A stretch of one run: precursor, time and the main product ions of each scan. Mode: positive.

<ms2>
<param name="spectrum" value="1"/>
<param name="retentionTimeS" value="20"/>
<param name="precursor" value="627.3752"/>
<peak_mz>161.0376 178.1021 179.1054 196.1141 274.1305 384.1725 404.2477 405.2387 497.2607 498.2641 610.3486 611.3506 624.0333</peak_mz>
<int>19.3 100.0 12.2 8.1 8.5 6.0 12.1 5.2 14.3 4.6 11.1 4.2 4.3</int>
</ms2>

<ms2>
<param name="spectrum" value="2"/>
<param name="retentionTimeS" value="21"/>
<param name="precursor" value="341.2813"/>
<peak_mz>71.0257 83.0179 96.0513 97.0356 107.0558 128.0838 145.0767 152.1203 153.1042 170.1324 173.0776 195.1287 212.1571 236.1841 253.2144 254.1969 255.2007 279.1962 296.2205 339.1693 339.2675 341.2802</peak_mz>
<int>5.1 10.0 6.0 8.7 5.4 6.0 6.4 100.0 19.9 70.8 5.1 7.7 26.9 17.9 13.7 74.3 7.7 6.9 6.7 5.6 5.0 84.4</int>
</ms2>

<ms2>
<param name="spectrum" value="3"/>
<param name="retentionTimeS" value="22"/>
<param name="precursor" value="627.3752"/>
<peak_mz>161.0374 178.1021 179.1054 196.1146 274.1304 384.1735 404.2473 405.2375 497.2614 610.3474 624.0320</peak_mz>
<int>21.1 100.0 12.6 7.2 8.3 6.6 11.3 4.9 11.6 8.7 9.7</int>
</ms2>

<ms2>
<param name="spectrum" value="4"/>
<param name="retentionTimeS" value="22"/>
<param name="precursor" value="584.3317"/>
<peak_mz>134.0721 148.0887 149.0918 150.0683 194.0981 210.0955 276.1467 347.2238 348.2272 375.2201 376.2231 584.3321</peak_mz>
<int>11.1 100.0 9.7 7.4 9.1 12.8 7.2 27.8 7.4 17.0 5.1 7.4</int>
</ms2>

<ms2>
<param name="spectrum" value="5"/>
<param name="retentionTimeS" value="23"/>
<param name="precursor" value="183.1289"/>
<peak_mz>72.0476 72.9030 90.8703 91.0261 97.9386 113.9368 116.9437 118.9142 131.9482 136.9263 141.9315</peak_mz>
<int>100.0 11.7 5.5 5.1 16.1 21.3 5.3 6.4 5.2 4.9 7.9</int>
</ms2>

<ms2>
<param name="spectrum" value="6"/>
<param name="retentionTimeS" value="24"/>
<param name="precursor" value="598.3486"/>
<peak_mz>148.0887 149.0920 150.0683 194.0985 210.0946 290.1625 361.2402 362.2435 389.2363 390.2392 598.3478</peak_mz>
<int>100.0 11.3 5.4 9.8 11.2 5.6 25.4 6.6 20.0 4.8 8.1</int>
</ms2>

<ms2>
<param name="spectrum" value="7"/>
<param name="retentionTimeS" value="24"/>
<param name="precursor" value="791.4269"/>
<peak_mz>178.1021 179.1053 473.2240 474.2263 791.4250</peak_mz>
<int>100.0 13.1 27.1 8.1 9.8</int>
</ms2>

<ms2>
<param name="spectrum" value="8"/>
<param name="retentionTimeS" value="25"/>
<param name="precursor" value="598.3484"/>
<peak_mz>148.0886 149.0922 150.0682 194.0985 210.0946 290.1630 361.2401 362.2421 389.2358 598.3488</peak_mz>
<int>100.0 11.4 5.0 11.3 10.1 4.6 23.9 6.1 17.9 7.1</int>
</ms2>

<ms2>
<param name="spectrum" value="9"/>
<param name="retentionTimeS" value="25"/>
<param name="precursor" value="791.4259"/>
<peak_mz>178.1022 179.1054 473.2235 474.2281 791.4274</peak_mz>
<int>100.0 11.3 24.7 7.5 7.8</int>
</ms2>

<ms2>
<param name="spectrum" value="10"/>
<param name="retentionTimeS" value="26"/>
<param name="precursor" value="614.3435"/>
<peak_mz>103.0247 131.0236 132.0294 148.0884 149.0358 150.0697 179.0496 210.0941 211.0992 246.1095 292.1469 305.1588 306.1614 307.1666 377.2391 378.2419 405.2286 406.2298 614.3380</peak_mz>
<int>6.5 13.5 4.9 38.6 12.6 10.3 4.7 100.0 14.0 5.2 4.2 4.1 4.5 4.7 20.3 8.2 17.8 4.8 21.2</int>
</ms2>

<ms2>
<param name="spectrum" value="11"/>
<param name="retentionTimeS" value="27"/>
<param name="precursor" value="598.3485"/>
<peak_mz>148.0888 149.0919 150.0681 194.0984 210.0948 361.2403 362.2423 389.2362 598.3469</peak_mz>
<int>100.0 9.6 4.6 9.3 9.8 19.2 5.6 13.7 5.7</int>
</ms2>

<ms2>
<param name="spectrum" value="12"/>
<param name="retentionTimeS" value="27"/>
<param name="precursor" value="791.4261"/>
<peak_mz>178.1020 179.1056 473.2238 474.2305 791.4248</peak_mz>
<int>100.0 11.1 25.9 7.6 8.3</int>
</ms2>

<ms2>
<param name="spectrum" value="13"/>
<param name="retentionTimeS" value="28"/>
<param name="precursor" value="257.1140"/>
<peak_mz>169.0664 171.0766 184.0565 184.0920 185.0871 186.0954 197.0634 198.0694 199.0686 200.0761 201.1204 212.0891 213.0489 213.0851 214.0921 227.0648 228.0733 229.0808 229.1168 241.0816 242.0895 257.1120</peak_mz>
<int>36.2 21.3 29.2 27.7 49.4 50.3 50.0 21.0 62.0 71.6 72.5 41.0 49.3 68.6 72.9 60.3 24.6 26.4 97.1 100.0 81.4 28.0</int>
</ms2>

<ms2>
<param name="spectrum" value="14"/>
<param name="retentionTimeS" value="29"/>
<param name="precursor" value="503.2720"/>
<peak_mz>114.1003 115.1032 218.1013 219.1042 230.1021 272.1147 273.1178 503.2712</peak_mz>
<int>100.0 5.1 20.7 4.8 6.4 99.0 18.4 16.8</int>
</ms2>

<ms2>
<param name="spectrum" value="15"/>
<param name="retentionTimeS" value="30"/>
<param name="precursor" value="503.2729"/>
<peak_mz>114.1003 115.1039 218.1007 230.1008 272.1147 273.1191 503.2731</peak_mz>
<int>100.0 7.4 25.2 8.4 98.7 16.9 16.7</int>
</ms2>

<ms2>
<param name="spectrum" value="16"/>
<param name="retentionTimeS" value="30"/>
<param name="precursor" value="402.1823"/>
<peak_mz>113.9362 115.9319 133.9447 320.1780 321.1776 331.9443 342.1580 343.1618 373.9576 400.2783 402.1826</peak_mz>
<int>5.2 36.2 17.0 11.6 4.2 4.8 100.0 24.6 4.2 6.5 56.1</int>
</ms2>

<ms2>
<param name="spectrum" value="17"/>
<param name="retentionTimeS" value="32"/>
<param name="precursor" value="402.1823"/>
<peak_mz>72.9036 115.9320 133.9441 145.0776 151.9570 245.9217 247.9197 265.9347 271.9176 272.9250 285.9382 287.9306 311.9379 320.1765 331.9455 333.9333 342.1597 343.1611 344.1624 397.9538 400.2748 402.1796</peak_mz>
<int>12.0 60.5 45.0 6.4 6.7 6.9 7.9 6.2 5.0 4.7 5.2 5.2 5.6 10.7 7.7 4.8 100.0 26.9 5.0 6.4 18.0 46.7</int>
</ms2>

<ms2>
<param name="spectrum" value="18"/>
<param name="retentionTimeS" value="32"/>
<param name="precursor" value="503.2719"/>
<peak_mz>85.0568 91.0240 114.1001 115.1038 218.1002 230.1024 272.1149 273.1172 337.1231 501.2762 503.2749</peak_mz>
<int>4.9 4.9 98.6 9.9 19.4 6.1 100.0 27.3 4.1 4.9 19.5</int>
</ms2>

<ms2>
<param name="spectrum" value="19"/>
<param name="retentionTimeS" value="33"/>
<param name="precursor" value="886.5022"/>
<peak_mz>148.0890 149.0916 164.0852 194.0995 210.0948 265.1786 290.1629 359.2247 360.2276 387.2213 401.2001 458.2974 459.3004 486.2936 487.2957 488.3005 677.3922 678.3953 679.3985 886.5013</peak_mz>
<int>61.6 7.9 17.6 6.2 4.9 4.9 8.8 38.3 9.1 8.1 10.3 33.4 9.3 100.0 37.4 6.2 89.5 41.2 8.8 12.6</int>
</ms2>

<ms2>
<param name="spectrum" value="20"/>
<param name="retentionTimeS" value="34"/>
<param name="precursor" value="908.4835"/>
<peak_mz>619.3040 622.0328 644.0167 687.3359 688.3402 689.3411 701.3452 702.3643 733.3784 734.3874 735.3932 908.4836</peak_mz>
<int>1.1 1.6 1.1 9.6 4.3 1.0 1.0 1.4 18.1 6.3 2.5 100.0</int>
</ms2>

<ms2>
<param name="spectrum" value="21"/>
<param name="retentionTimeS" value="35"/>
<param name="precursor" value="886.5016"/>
<peak_mz>148.0884 149.0923 164.0851 194.0992 210.0935 265.1786 290.1633 359.2246 360.2281 387.2211 401.1998 458.2975 459.3012 484.2784 486.2935 487.2967 488.3003 677.3930 678.3936 679.3971 886.4986</peak_mz>
<int>58.4 5.5 13.5 7.5 4.0 4.3 10.7 37.7 7.7 6.6 10.6 33.5 12.1 4.4 100.0 28.3 4.4 85.1 40.1 8.8 8.0</int>
</ms2>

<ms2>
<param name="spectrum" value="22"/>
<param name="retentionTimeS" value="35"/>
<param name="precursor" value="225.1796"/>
<peak_mz>83.0539 100.0825 143.0939 144.0965 225.1794</peak_mz>
<int>25.7 13.9 73.4 3.3 100.0</int>
</ms2>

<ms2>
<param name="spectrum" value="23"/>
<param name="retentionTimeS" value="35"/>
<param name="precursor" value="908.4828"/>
<peak_mz>133.0406 148.0857 167.0929 622.0143 687.3381 688.3337 701.3535 733.3800 734.3841 818.4360 908.4853</peak_mz>
<int>1.9 2.3 1.9 1.9 9.9 4.8 4.4 21.4 7.9 2.3 100.0</int>
</ms2>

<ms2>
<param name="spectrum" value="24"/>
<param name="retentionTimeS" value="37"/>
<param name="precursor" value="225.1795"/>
<peak_mz>61.0042 83.0541 100.0831 143.0937 144.0965 225.1792</peak_mz>
<int>7.4 36.6 22.2 84.2 5.3 100.0</int>
</ms2>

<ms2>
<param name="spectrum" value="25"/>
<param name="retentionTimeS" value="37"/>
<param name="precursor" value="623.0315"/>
<peak_mz>289.9301 331.9446 351.9515 353.9468 373.9556 393.9642 413.9709 415.9666 455.9830 457.9786 475.9894 477.9858 478.9852 540.0035 541.0070 558.0155 623.0314</peak_mz>
<int>5.2 8.3 6.4 3.6 3.7 16.4 11.1 10.8 15.8 5.1 17.7 29.5 3.8 79.9 8.3 26.9 100.0</int>
</ms2>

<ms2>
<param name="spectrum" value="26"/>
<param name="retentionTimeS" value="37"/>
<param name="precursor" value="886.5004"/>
<peak_mz>148.0891 149.0913 164.0856 194.0990 210.0942 265.1788 290.1637 359.2265 360.2274 387.2178 401.1992 458.2986 459.2965 484.2706 486.2920 487.2946 488.2983 649.3914 677.3926 678.3932 679.3968 886.5021</peak_mz>
<int>51.1 5.5 13.6 7.8 5.7 9.4 10.6 23.0 6.5 5.0 13.0 27.9 8.9 4.6 100.0 25.5 5.8 4.0 93.6 33.4 8.4 10.4</int>
</ms2>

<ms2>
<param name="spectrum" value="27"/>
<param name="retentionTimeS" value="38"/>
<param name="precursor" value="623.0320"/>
<peak_mz>125.9660 269.9240 287.9356 289.9317 290.9137 291.9264 331.9440 333.9388 351.9508 373.9569 393.9632 413.9708 415.9659 455.9822 457.9792 475.9898 477.9857 478.9827 540.0043 541.0058 558.0152 623.0315</peak_mz>
<int>4.0 4.5 3.9 6.8 3.5 3.5 11.2 4.1 8.5 3.6 20.8 12.6 13.0 16.9 5.8 19.9 34.4 3.9 86.1 9.4 29.0 100.0</int>
</ms2>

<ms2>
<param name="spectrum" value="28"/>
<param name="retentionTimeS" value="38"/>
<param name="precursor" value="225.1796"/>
<peak_mz>83.0537 91.0227 100.0832 143.0938 144.0964 225.1789</peak_mz>
<int>29.5 3.9 13.9 81.1 6.4 100.0</int>
</ms2>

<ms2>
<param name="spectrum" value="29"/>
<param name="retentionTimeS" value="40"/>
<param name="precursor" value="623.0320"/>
<peak_mz>269.9238 289.9311 290.9156 291.9261 331.9431 351.9521 353.9455 393.9635 395.9599 413.9699 415.9660 455.9822 457.9781 475.9897 477.9851 540.0039 541.0062 558.0155 623.0318</peak_mz>
<int>4.3 6.2 3.9 4.0 12.6 7.9 5.4 20.7 3.7 13.6 13.7 16.1 5.2 20.3 36.2 91.8 10.4 29.0 100.0</int>
</ms2>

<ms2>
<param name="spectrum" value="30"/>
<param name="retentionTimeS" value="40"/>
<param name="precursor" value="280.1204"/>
<peak_mz>168.0570 172.0540 180.0612 181.0680 182.0742 194.0784 207.0860 208.0917 209.0656 210.0729 211.0786 220.0943 222.0743 223.0804 224.0891 224.1261 234.1128 237.0997 238.1028 252.1236 253.1267 280.1198</peak_mz>
<int>3.4 2.6 2.9 3.5 2.4 2.0 4.4 2.5 6.1 13.5 6.5 2.1 1.9 3.6 3.1 2.6 5.1 13.0 2.2 24.4 4.2 100.0</int>
</ms2>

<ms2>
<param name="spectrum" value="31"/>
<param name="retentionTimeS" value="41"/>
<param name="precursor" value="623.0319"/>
<peak_mz>269.9236 289.9305 290.9153 291.9261 331.9447 351.9517 353.9475 373.9566 393.9639 395.9603 413.9705 415.9663 455.9827 457.9783 475.9890 477.9857 478.9855 540.0037 541.0049 558.0156 623.0314</peak_mz>
<int>4.1 6.4 4.1 4.2 11.6 8.9 5.1 4.2 23.1 4.1 13.8 12.4 19.6 6.2 21.1 36.0 4.0 92.5 9.7 30.4 100.0</int>
</ms2>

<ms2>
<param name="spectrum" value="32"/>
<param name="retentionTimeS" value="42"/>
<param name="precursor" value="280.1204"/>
<peak_mz>168.0604 172.0533 180.0611 181.0658 182.0757 195.0816 196.0959 207.0851 208.0976 209.0659 210.0737 211.0801 223.0833 224.0869 224.1263 234.1125 235.1183 237.0991 238.1036 252.1231 253.1268 280.1201</peak_mz>
<int>2.3 1.9 2.2 2.7 1.6 1.5 1.8 2.0 1.6 5.6 11.7 7.8 3.4 2.0 1.7 5.9 3.1 12.2 2.9 20.5 4.4 100.0</int>
</ms2>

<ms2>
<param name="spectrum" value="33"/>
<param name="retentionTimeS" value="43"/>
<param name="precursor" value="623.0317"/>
<peak_mz>269.9239 287.9373 289.9319 290.9142 291.9275 311.9372 331.9438 333.9393 351.9515 373.9547 393.9634 413.9714 415.9663 455.9822 457.9780 475.9897 477.9858 478.9821 540.0045 541.0079 558.0150 623.0319</peak_mz>
<int>4.3 3.8 6.3 4.2 3.8 3.7 12.2 4.0 8.5 4.0 22.8 14.2 13.0 18.1 6.5 21.1 34.9 4.3 91.7 10.3 27.7 100.0</int>
</ms2>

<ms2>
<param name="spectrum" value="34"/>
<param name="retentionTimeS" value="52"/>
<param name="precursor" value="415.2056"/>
<peak_mz>91.0240 107.0569 119.0585 120.0621 135.0542 413.2791</peak_mz>
<int>6.3 12.7 100.0 15.7 12.5 6.0</int>
</ms2>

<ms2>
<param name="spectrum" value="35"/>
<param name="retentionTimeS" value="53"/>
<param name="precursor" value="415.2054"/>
<peak_mz>107.0573 119.0587 120.0618 135.0547 413.2846</peak_mz>
<int>11.5 100.0 17.9 16.8 5.2</int>
</ms2>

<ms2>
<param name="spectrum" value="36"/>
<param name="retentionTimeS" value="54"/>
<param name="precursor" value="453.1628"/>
<peak_mz>79.0208 95.0180 105.0412 107.0574 136.0506 153.0790 168.0800 169.0846 185.1070 319.1931 320.1904 321.2031</peak_mz>
<int>4.7 10.3 4.5 8.5 20.7 5.5 100.0 15.2 11.7 14.3 4.9 10.7</int>
</ms2>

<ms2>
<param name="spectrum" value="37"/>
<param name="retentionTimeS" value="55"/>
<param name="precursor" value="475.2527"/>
<peak_mz>119.0606 168.0794 191.0355 323.1638 325.1389 326.1454 327.1577 339.1617 341.1736 342.1745 343.1901 344.1912 435.2213 437.2354 473.3390 475.2522</peak_mz>
<int>0.7 0.7 0.6 0.6 2.0 1.1 1.2 0.7 12.4 2.7 8.5 0.6 1.3 0.8 1.0 100.0</int>
</ms2>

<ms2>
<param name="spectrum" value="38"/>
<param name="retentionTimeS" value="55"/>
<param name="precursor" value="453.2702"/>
<peak_mz>79.0217 91.0232 95.0196 105.0415 107.0576 135.0561 136.0510 168.0803 169.0835 185.1081 319.1911 321.2054</peak_mz>
<int>14.0 6.6 8.5 4.8 6.7 12.3 19.5 100.0 10.7 10.2 7.5 7.7</int>
</ms2>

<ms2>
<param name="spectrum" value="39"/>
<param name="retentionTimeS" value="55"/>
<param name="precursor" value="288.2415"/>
<peak_mz>70.0319 88.0449 95.0556 106.0579 109.0736 123.0909 133.0386 157.0787 183.0951 205.1390 212.2202 227.1851 228.1890 238.2355 256.2503 270.2289 270.2633</peak_mz>
<int>6.5 68.9 5.4 100.0 5.8 6.9 6.7 7.8 5.1 5.8 20.0 86.4 6.2 19.8 5.9 25.0 26.3</int>
</ms2>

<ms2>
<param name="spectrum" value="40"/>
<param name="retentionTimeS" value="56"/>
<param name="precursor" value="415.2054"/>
<peak_mz>107.0577 119.0590 120.0619 135.0553 311.1743 413.2828</peak_mz>
<int>11.4 100.0 14.6 21.0 5.8 9.8</int>
</ms2>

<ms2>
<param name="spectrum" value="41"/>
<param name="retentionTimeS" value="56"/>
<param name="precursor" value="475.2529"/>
<peak_mz>168.0827 325.1416 326.1422 327.1580 340.1663 341.1743 342.1774 343.1886 344.1923 435.2227 475.2523</peak_mz>
<int>0.8 1.6 0.7 1.1 0.6 14.4 3.0 6.4 1.0 0.9 100.0</int>
</ms2>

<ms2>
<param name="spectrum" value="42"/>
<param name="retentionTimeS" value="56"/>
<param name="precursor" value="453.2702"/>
<peak_mz>79.0221 91.0238 95.0196 105.0413 107.0578 135.0552 136.0513 168.0805 169.0834 185.1084 319.1910 321.2052</peak_mz>
<int>15.8 8.8 8.4 4.8 5.8 11.5 19.4 100.0 8.0 13.2 11.1 7.3</int>
</ms2>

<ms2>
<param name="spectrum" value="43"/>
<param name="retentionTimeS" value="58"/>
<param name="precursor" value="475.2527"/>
<peak_mz>148.0137 168.0839 325.1413 327.1552 339.1600 341.1735 342.1782 343.1905 344.1954 435.2202 475.2526</peak_mz>
<int>1.0 1.0 2.8 1.4 0.8 15.9 3.5 6.4 0.9 0.7 100.0</int>
</ms2>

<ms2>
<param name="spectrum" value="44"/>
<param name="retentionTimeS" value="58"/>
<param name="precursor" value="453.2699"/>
<peak_mz>79.0222 91.0234 95.0198 105.0419 107.0567 135.0556 136.0515 168.0804 169.0835 185.1084 319.1894 321.2043</peak_mz>
<int>20.0 7.5 11.6 4.3 7.5 19.1 23.2 100.0 9.1 16.6 11.2 7.7</int>
</ms2>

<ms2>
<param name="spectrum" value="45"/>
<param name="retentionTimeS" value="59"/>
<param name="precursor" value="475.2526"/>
<peak_mz>168.0790 178.1076 325.1416 327.1663 341.1748 342.1764 343.1880 344.1946 435.2166 475.2526</peak_mz>
<int>1.1 0.6 1.9 0.8 14.7 3.6 5.5 0.9 1.0 100.0</int>
</ms2>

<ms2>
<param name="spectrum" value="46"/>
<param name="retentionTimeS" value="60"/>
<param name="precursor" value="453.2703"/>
<peak_mz>79.0222 91.0232 95.0194 105.0428 107.0580 135.0552 136.0515 168.0805 169.0824 185.1084 319.1901 321.2067</peak_mz>
<int>17.7 7.7 9.9 4.0 4.0 11.6 18.5 100.0 5.2 7.8 9.6 6.4</int>
</ms2>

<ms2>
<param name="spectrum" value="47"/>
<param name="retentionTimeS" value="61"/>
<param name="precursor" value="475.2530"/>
<peak_mz>136.0498 168.0795 264.0140 325.1393 329.1958 341.1739 342.1791 343.1909 473.3404 475.2548</peak_mz>
<int>2.3 1.9 2.7 5.0 1.7 16.7 5.6 9.7 3.1 100.0</int>
</ms2>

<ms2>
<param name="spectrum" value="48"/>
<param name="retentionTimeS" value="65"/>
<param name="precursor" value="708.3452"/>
<peak_mz>99.0148 164.0854 165.0894 262.1309 290.1266 291.1299 403.2140 622.0332</peak_mz>
<int>32.8 95.4 12.4 12.9 100.0 15.8 9.9 6.9</int>
</ms2>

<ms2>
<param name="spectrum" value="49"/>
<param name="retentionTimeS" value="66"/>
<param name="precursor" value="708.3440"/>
<peak_mz>99.0145 164.0854 165.0902 262.1307 290.1259 291.1301 403.2150 404.2130</peak_mz>
<int>25.9 100.0 13.8 10.7 83.3 13.9 19.8 4.9</int>
</ms2>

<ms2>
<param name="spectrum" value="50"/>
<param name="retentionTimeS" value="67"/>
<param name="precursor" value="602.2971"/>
<peak_mz>331.1231 445.2187 489.2050 530.2422 531.2419 558.0132 602.2986</peak_mz>
<int>5.9 2.9 4.3 12.3 3.8 4.8 100.0</int>
</ms2>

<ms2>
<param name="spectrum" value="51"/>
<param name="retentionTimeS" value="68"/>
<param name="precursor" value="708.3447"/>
<peak_mz>99.0141 164.0854 165.0884 262.1306 290.1269 291.1290 403.2126</peak_mz>
<int>15.6 100.0 7.0 7.1 60.2 11.9 15.0</int>
</ms2>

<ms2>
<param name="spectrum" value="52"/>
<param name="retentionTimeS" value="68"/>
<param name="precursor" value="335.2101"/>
<peak_mz>79.0233 105.0386 121.0752 122.0687 130.9756 135.0918 143.0648 171.0970 256.2504 333.1936 335.2086</peak_mz>
<int>5.6 4.7 5.7 4.8 5.8 6.1 5.9 9.4 11.5 6.8 100.0</int>
</ms2>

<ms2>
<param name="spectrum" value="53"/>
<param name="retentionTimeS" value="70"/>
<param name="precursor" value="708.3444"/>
<peak_mz>99.0142 164.0849 165.0884 262.1309 290.1266 291.1274 403.2149 404.2182 602.0239 622.0239</peak_mz>
<int>23.6 100.0 6.2 12.5 83.2 11.0 16.5 8.2 4.4 5.8</int>
</ms2>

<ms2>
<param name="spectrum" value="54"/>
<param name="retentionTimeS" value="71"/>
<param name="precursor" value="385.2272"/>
<peak_mz>81.0381 95.0562 107.0578 119.0595 121.0745 133.0768 135.0919 159.0939 161.0734 161.1125 175.0909 177.1045 187.0912 211.1309 256.2146 325.2039 326.2078 327.2134 383.2249 385.2286</peak_mz>
<int>5.0 5.5 6.6 4.0 6.3 5.6 4.9 8.8 8.4 8.6 3.9 5.4 4.1 4.6 4.4 48.6 14.1 5.0 4.7 100.0</int>
</ms2>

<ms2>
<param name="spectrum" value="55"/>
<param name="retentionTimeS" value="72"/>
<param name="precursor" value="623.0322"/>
<peak_mz>269.9234 289.9315 290.9156 291.9272 331.9438 351.9512 353.9485 393.9632 395.9585 413.9712 415.9660 455.9830 457.9792 475.9900 477.9857 478.9871 540.0043 541.0054 558.0149 623.0320</peak_mz>
<int>3.7 5.5 3.7 4.4 11.1 7.6 4.4 19.0 3.6 12.0 11.5 16.9 5.5 18.9 34.3 4.3 86.8 10.0 27.8 100.0</int>
</ms2>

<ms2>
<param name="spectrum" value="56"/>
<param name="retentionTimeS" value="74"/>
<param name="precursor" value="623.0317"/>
<peak_mz>269.9235 289.9317 290.9149 331.9440 351.9514 353.9478 373.9566 393.9641 395.9601 413.9715 415.9669 455.9828 457.9794 475.9901 477.9853 540.0038 541.0062 558.0155 623.0320</peak_mz>
<int>4.3 5.9 4.2 11.5 7.3 4.4 3.8 19.5 4.2 11.4 12.5 17.9 5.6 19.3 35.3 90.5 11.2 29.4 100.0</int>
</ms2>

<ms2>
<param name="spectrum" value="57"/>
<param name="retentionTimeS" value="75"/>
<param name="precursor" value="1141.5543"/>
<peak_mz>252.1190 295.1650 321.1817 349.1780 446.2346 663.3250 668.3204 696.3123 765.3735 766.3703 793.3704 794.3724 890.4247 947.4487 1016.5030 1017.5142 1044.4989 1045.5161 1113.5587 1114.5616 1115.5658 1141.5538</peak_mz>
<int>2.9 2.6 2.9 6.6 2.1 2.5 2.9 2.9 8.3 2.2 11.2 4.8 3.1 3.1 4.1 2.4 5.0 2.6 32.2 18.1 6.8 100.0</int>
</ms2>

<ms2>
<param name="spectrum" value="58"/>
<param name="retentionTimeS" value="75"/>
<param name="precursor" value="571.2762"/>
<peak_mz>70.0311 172.0899 181.0765 224.1218 252.1203 295.1665 317.1183 321.1815 322.1842 334.6540 349.1785 350.1798 383.1820 383.6831 395.1648 418.2377 419.2416 446.2369 497.2209 498.2184 514.2380 515.2455</peak_mz>
<int>11.7 26.2 5.4 9.7 14.9 5.7 10.9 100.0 16.3 4.7 69.3 19.3 15.0 7.8 7.8 34.3 9.1 12.3 16.5 6.6 10.4 5.2</int>
</ms2>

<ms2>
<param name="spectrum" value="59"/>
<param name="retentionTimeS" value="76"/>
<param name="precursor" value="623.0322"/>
<peak_mz>289.9312 331.9435 351.9515 393.9638 413.9707 415.9666 455.9824 457.9779 475.9904 477.9856 540.0038 541.0063 558.0155 623.0320</peak_mz>
<int>5.0 8.8 7.6 16.7 10.3 9.2 15.1 4.5 16.0 31.1 80.9 8.9 25.8 100.0</int>
</ms2>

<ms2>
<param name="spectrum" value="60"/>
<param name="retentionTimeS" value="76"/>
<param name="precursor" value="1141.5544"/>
<peak_mz>252.1188 295.1637 321.1820 349.1787 418.2382 663.3231 668.3242 696.3191 765.3762 766.3787 793.3701 794.3706 890.4243 947.4471 1016.5042 1017.5063 1044.4991 1045.4996 1113.5612 1114.5629 1115.5674 1141.5536</peak_mz>
<int>2.5 3.0 3.5 5.4 2.5 2.4 2.9 3.1 8.1 3.6 8.5 3.9 2.9 2.3 3.7 2.8 6.6 3.4 30.9 17.2 8.2 100.0</int>
</ms2>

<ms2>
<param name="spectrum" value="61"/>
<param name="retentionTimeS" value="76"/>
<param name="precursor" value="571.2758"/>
<peak_mz>70.0316 172.0909 182.0624 195.0938 215.0663 224.1244 252.1190 295.1666 317.1171 321.1821 322.1843 349.1774 350.1821 383.1795 383.6818 395.1649 418.2382 419.2419 446.2319 497.2143 514.2425 515.2415</peak_mz>
<int>16.6 21.8 5.6 5.8 5.3 10.2 12.6 7.0 15.2 100.0 22.5 73.8 17.5 12.7 8.3 9.5 36.3 11.2 14.5 11.5 13.7 5.5</int>
</ms2>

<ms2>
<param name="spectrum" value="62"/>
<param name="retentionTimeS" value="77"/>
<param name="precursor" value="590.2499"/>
<peak_mz>210.1311 402.1544 402.6581 450.6855 485.6795 527.7144 528.2199 532.7059 567.2472 567.7562 576.2499 576.7531 577.2548 577.7596 578.2468 583.2645 590.2499</peak_mz>
<int>4.9 17.9 7.7 2.6 3.1 3.8 2.8 3.3 4.3 2.6 61.0 34.9 19.0 3.1 4.3 2.9 100.0</int>
</ms2>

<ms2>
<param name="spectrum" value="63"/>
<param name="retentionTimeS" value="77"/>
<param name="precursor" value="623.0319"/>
<peak_mz>269.9234 287.9347 289.9317 329.9477 331.9436 351.9514 353.9473 373.9562 393.9634 395.9597 413.9702 415.9669 455.9825 457.9775 475.9894 477.9855 540.0038 541.0049 558.0145 623.0314</peak_mz>
<int>4.3 4.3 6.5 3.8 11.0 9.2 4.5 4.2 21.8 4.0 13.5 11.6 18.3 6.0 20.7 33.5 94.0 10.0 29.4 100.0</int>
</ms2>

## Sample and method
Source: Moorena bouillonii
Instrument: impact HD
Sample: shrimp association: shrimp; latitude and longitude as deposited: 10.55 S, 151.04 E; setting: Papua New Guinea; material: cyanobacterial biomass; extract: dichloromethane-methanol (2:1)
Study: Moorena bouillonii extracts
Repository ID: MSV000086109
